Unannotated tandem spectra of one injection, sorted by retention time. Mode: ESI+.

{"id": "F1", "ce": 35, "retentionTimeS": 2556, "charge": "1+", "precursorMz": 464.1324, "masses": [179.1837, 192.9918, 193.9825, 195.0707, 207.1281, 208.0794, 209.0246, 210.1129, 279.3092, 323.2719, 327.7404, 343.1915, 371.6587, 428.1062, 432.0880, 445.6620, 446.3863, 448.7963], "heights": [9, 25, 39, 100, 19, 29, 81, 19, 10, 9, 10, 16, 15, 14, 16, 27, 32, 15]}

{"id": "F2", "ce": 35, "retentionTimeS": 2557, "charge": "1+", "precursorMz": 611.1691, "masses": [195.1410, 196.2231, 236.1283, 365.2922, 366.2258, 367.3802, 368.3998, 369.3011, 397.2616, 398.2744, 399.3415, 436.4791, 437.3306, 448.2476, 449.2516, 450.2388, 578.3387, 579.3787], "heights": [13, 6, 7, 9, 11, 5, 5, 9, 38, 99, 14, 5, 10, 48, 100, 15, 31, 6]}

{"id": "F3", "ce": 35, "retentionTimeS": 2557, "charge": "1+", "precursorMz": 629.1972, "masses": [207.0635, 222.9911, 223.9958, 268.1662, 341.9047, 355.1001, 356.1535, 370.9793, 371.9523, 415.3590, 444.9366, 445.9186, 536.4759, 582.9372, 583.9553, 593.5667, 610.2388, 611.3814], "heights": [24, 25, 17, 15, 14, 41, 48, 94, 100, 16, 28, 51, 15, 17, 14, 80, 57, 47]}

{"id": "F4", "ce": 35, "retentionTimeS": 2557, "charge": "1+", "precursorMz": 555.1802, "masses": [407.2579, 426.7472, 452.3657, 457.9484, 490.0052, 498.7103, 509.9794, 511.1199, 513.5226, 523.3265, 533.0609, 534.4616, 536.5232, 537.4322, 538.2955, 539.0948, 543.1266, 548.5020], "heights": [25, 17, 19, 31, 23, 26, 15, 29, 16, 25, 44, 35, 25, 25, 100, 19, 87, 51]}

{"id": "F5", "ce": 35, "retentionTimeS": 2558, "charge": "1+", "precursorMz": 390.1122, "masses": [136.9293, 138.0296, 163.8910, 164.9051, 219.1635, 294.9656, 308.0779, 316.2261, 335.1082, 344.0257, 346.9585, 353.7319, 371.2074, 372.3006, 373.1288, 375.1071, 376.1252, 381.1111], "heights": [36, 13, 33, 20, 11, 11, 100, 19, 10, 15, 31, 10, 39, 76, 14, 30, 14, 21]}

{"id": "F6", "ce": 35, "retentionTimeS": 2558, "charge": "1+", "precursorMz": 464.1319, "masses": [193.1505, 194.1157, 195.1277, 196.9214, 208.8540, 210.7912, 226.2263, 288.0292, 295.1700, 324.7511, 406.9729, 409.0059, 415.2093, 422.2515, 428.1421, 445.1749, 446.3094, 454.8541], "heights": [12, 25, 100, 7, 84, 13, 8, 9, 10, 9, 7, 10, 13, 7, 10, 8, 75, 28]}

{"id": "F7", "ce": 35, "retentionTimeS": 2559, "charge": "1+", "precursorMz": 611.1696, "masses": [195.0693, 196.1487, 236.1232, 365.2206, 366.1980, 368.1754, 369.2095, 397.1962, 398.2449, 399.3563, 436.2976, 437.2392, 448.2023, 449.2294, 450.2159, 578.2418, 579.3161, 593.3895], "heights": [12, 5, 5, 6, 12, 8, 9, 42, 98, 14, 8, 11, 46, 100, 16, 29, 6, 4]}

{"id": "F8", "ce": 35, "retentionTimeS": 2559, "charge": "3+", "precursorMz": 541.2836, "masses": [491.3669, 497.6544, 509.6851, 525.9174, 680.5887, 736.5579, 737.4321], "heights": [13, 3, 9, 6, 4, 100, 9]}

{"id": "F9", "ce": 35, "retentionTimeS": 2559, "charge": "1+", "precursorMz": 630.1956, "masses": [224.9540, 355.2529, 357.0682, 371.0704, 372.0856, 373.0096, 446.9512, 515.9042, 517.5514, 542.9697, 580.8519, 585.1786, 594.0052, 594.9427, 608.9896, 611.5009, 612.2961, 615.1091], "heights": [33, 36, 40, 44, 36, 97, 100, 28, 25, 39, 30, 31, 47, 37, 33, 49, 68, 28]}

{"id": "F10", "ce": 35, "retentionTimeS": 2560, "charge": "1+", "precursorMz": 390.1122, "masses": [137.1208, 164.1349, 165.1066, 251.1725, 277.2271, 307.9287, 319.2303, 321.9880, 344.3057, 354.2776, 361.0082, 362.1339, 366.3538, 371.3448, 372.4016, 374.2356, 375.0779, 381.2831], "heights": [25, 20, 22, 12, 15, 97, 27, 25, 21, 19, 16, 18, 17, 47, 100, 16, 21, 25]}

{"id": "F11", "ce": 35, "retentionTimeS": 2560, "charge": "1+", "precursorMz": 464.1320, "masses": [193.0939, 195.0605, 207.1075, 208.2531, 209.1797, 211.0625, 212.2523, 364.0812, 417.4466, 419.4804, 422.9654, 428.3307, 432.3545, 433.1866, 434.7256, 445.4314, 446.2377, 454.7884], "heights": [25, 72, 12, 27, 100, 27, 11, 24, 11, 15, 11, 11, 10, 10, 9, 37, 36, 20]}

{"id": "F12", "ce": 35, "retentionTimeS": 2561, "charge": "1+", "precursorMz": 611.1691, "masses": [195.0594, 196.1210, 236.0666, 365.1512, 366.2163, 369.2917, 397.2465, 398.2659, 399.3288, 435.4460, 436.3117, 437.1761, 448.1409, 449.1801, 450.2288, 578.2121, 579.2662, 593.2574], "heights": [13, 5, 6, 6, 8, 9, 41, 92, 9, 3, 5, 10, 36, 100, 13, 31, 5, 3]}

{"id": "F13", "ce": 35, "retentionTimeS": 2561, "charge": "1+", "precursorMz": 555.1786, "masses": [407.2122, 437.3745, 452.6673, 461.4789, 490.8466, 499.2746, 523.0250, 530.0594, 531.5247, 534.2954, 535.0338, 536.2282, 537.1200, 538.2791, 539.1681, 539.8175, 542.4584, 543.4633], "heights": [46, 38, 33, 21, 22, 21, 28, 34, 26, 23, 51, 49, 56, 100, 27, 25, 27, 43]}

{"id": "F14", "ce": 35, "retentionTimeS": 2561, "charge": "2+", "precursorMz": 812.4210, "masses": [666.3936, 667.0283, 680.2064, 680.8747, 681.5632, 723.5328, 736.6904, 737.3168, 738.0349, 788.9232, 789.6183, 794.3101, 802.7079, 1066.4631, 1164.6708, 1165.6414, 1166.5251, 1223.5822], "heights": [6, 11, 26, 45, 12, 15, 37, 100, 35, 21, 10, 8, 12, 6, 7, 12, 17, 7]}

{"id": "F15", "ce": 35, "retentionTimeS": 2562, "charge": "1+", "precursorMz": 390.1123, "masses": [136.9067, 164.0832, 165.0640, 233.1005, 300.1487, 307.9440, 343.7792, 345.3178, 346.2781, 348.8840, 353.8159, 358.3528, 368.9309, 371.0651, 372.3378, 375.0274, 375.9895, 380.8915], "heights": [15, 14, 26, 19, 14, 100, 19, 13, 12, 15, 21, 15, 13, 35, 61, 62, 25, 14]}

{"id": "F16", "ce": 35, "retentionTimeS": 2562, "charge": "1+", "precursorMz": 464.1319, "masses": [193.1529, 194.0789, 195.0657, 196.1311, 208.0227, 209.0897, 210.0556, 211.0396, 266.8121, 316.0550, 355.1403, 418.2050, 428.0829, 429.3686, 431.7612, 445.5050, 446.2243, 447.4882], "heights": [25, 29, 100, 16, 12, 75, 23, 19, 13, 13, 12, 14, 40, 15, 17, 60, 54, 14]}

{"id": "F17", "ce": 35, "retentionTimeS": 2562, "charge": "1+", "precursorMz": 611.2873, "masses": [195.0970, 196.0571, 236.1229, 237.1299, 365.2522, 366.2084, 368.1999, 369.2936, 397.2472, 398.2318, 399.2018, 436.1970, 437.1935, 448.2170, 449.1874, 450.3060, 578.2756, 579.3589], "heights": [12, 5, 5, 4, 5, 12, 5, 10, 39, 100, 14, 8, 12, 42, 94, 15, 29, 7]}

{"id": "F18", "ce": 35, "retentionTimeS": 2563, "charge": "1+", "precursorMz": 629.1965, "masses": [207.1342, 223.1172, 240.8017, 267.0535, 355.1403, 356.1147, 358.4233, 370.9407, 372.0016, 429.8726, 445.1292, 446.0107, 466.8677, 583.1984, 592.6695, 593.8160, 610.2186, 611.3333], "heights": [30, 66, 14, 21, 41, 59, 16, 78, 100, 12, 34, 57, 18, 19, 15, 55, 60, 47]}

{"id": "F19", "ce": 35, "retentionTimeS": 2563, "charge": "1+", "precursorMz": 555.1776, "masses": [294.0987, 407.2995, 461.5454, 467.4593, 468.7988, 483.4040, 491.4993, 505.3066, 521.1680, 527.0234, 528.4938, 529.6069, 534.0433, 536.3821, 537.4074, 538.3246, 542.8618, 548.7895], "heights": [23, 22, 24, 28, 25, 37, 40, 26, 35, 26, 25, 43, 22, 52, 54, 100, 25, 29]}

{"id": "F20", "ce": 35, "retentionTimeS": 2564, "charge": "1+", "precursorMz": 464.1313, "masses": [193.0241, 194.0612, 195.0293, 207.2062, 208.2039, 209.0264, 210.1587, 226.1145, 265.8182, 314.3264, 324.4039, 371.8420, 427.3354, 432.2159, 441.7001, 445.2609, 446.3214, 452.6749], "heights": [26, 20, 100, 13, 21, 74, 20, 18, 15, 13, 22, 13, 18, 19, 13, 47, 67, 14]}

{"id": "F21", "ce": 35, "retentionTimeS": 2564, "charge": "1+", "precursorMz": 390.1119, "masses": [136.9944, 164.0159, 164.9873, 194.1855, 223.1958, 298.0826, 302.2969, 303.6973, 308.0422, 344.2149, 351.7137, 353.3712, 361.3747, 371.2878, 372.3479, 374.9629, 376.1359, 381.4445], "heights": [39, 26, 16, 11, 14, 13, 18, 10, 74, 23, 21, 10, 17, 48, 100, 18, 26, 26]}

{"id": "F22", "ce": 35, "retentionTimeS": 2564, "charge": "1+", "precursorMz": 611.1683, "masses": [195.1836, 196.1392, 236.1612, 365.3478, 366.2340, 368.1461, 369.2673, 397.2479, 398.2380, 399.1892, 436.2526, 437.1229, 448.1966, 449.2025, 450.1749, 578.2474, 579.3971, 593.3302], "heights": [11, 5, 7, 5, 11, 6, 9, 39, 100, 15, 7, 12, 39, 97, 18, 33, 5, 4]}

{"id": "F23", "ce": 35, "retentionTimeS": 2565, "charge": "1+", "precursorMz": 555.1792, "masses": [407.2283, 426.3231, 452.1141, 457.5543, 458.4884, 462.3291, 467.3743, 505.6046, 511.1419, 533.6214, 536.0822, 536.9348, 537.9090, 538.5812, 539.8364, 542.6075, 548.4476, 549.2166], "heights": [33, 35, 46, 44, 34, 31, 56, 46, 40, 39, 39, 36, 71, 100, 60, 61, 99, 36]}

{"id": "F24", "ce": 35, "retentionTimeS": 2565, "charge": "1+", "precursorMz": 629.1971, "masses": [223.1042, 224.1626, 267.0787, 268.1711, 355.0151, 356.0184, 370.9904, 371.9850, 429.0245, 430.1429, 444.8607, 445.9170, 542.0876, 558.5937, 583.1448, 593.4842, 610.2451, 611.1463], "heights": [37, 21, 24, 24, 40, 52, 100, 79, 17, 16, 23, 47, 13, 32, 15, 40, 49, 43]}

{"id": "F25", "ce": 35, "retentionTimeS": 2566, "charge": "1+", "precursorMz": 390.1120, "masses": [136.9330, 263.2247, 297.9271, 299.9570, 303.7211, 308.0258, 312.2680, 322.0093, 325.7838, 344.2362, 349.0490, 354.1956, 357.9320, 362.0075, 371.3441, 372.3058, 374.9485, 381.3312], "heights": [8, 14, 16, 11, 9, 100, 13, 19, 7, 13, 14, 9, 8, 11, 13, 45, 20, 9]}

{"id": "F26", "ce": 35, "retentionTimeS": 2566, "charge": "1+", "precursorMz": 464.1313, "masses": [193.0768, 194.1836, 194.9900, 196.2093, 209.2269, 267.7877, 338.0667, 359.2103, 371.8078, 419.3608, 427.9879, 432.0925, 442.1591, 445.3230, 446.2829, 448.0739, 448.9745, 454.8699], "heights": [38, 60, 100, 32, 38, 16, 15, 13, 17, 15, 34, 16, 14, 53, 69, 16, 32, 23]}

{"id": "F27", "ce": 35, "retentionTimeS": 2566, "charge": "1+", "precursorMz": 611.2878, "masses": [195.1162, 196.1693, 236.1429, 365.2300, 366.1960, 368.1927, 369.2662, 397.2175, 398.2267, 399.2341, 436.2892, 437.2072, 448.1787, 449.1879, 450.2341, 578.2106, 579.2392, 593.2767], "heights": [14, 6, 7, 6, 13, 5, 10, 43, 96, 17, 8, 14, 42, 100, 21, 32, 9, 4]}

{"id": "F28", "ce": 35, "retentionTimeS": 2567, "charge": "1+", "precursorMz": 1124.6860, "masses": [994.6056, 995.6218, 1037.7004, 1038.6682, 1065.6875, 1066.6497, 1067.6373, 1095.5396, 1096.6262, 1105.6050, 1106.6512], "heights": [8, 7, 4, 4, 100, 97, 6, 4, 4, 22, 26]}

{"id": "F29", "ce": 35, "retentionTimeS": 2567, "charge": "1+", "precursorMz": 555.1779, "masses": [407.1552, 452.1222, 461.4604, 466.4988, 475.0175, 482.8487, 489.8600, 505.3703, 522.7620, 528.9413, 529.8120, 531.6495, 536.5019, 537.6238, 538.3596, 542.8553, 548.1746, 548.9689], "heights": [39, 39, 38, 24, 28, 36, 24, 24, 34, 27, 31, 35, 33, 35, 100, 39, 57, 50]}

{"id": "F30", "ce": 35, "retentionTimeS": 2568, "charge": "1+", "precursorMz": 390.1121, "masses": [137.1129, 164.0421, 215.0348, 290.7064, 308.0305, 320.2144, 335.1375, 344.3414, 344.9814, 346.1519, 362.2045, 366.6614, 369.1260, 371.4201, 372.2565, 374.3897, 375.2256, 376.0221], "heights": [29, 34, 22, 15, 100, 23, 20, 29, 21, 15, 37, 27, 18, 47, 94, 16, 36, 24]}

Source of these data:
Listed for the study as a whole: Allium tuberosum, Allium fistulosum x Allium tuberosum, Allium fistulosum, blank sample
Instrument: LTQ-FT (Thermo Fisher Scientific)
Sample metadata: tissue: leaf; cultivar: Nissatonegi; organism: Allium fistulosum
Project: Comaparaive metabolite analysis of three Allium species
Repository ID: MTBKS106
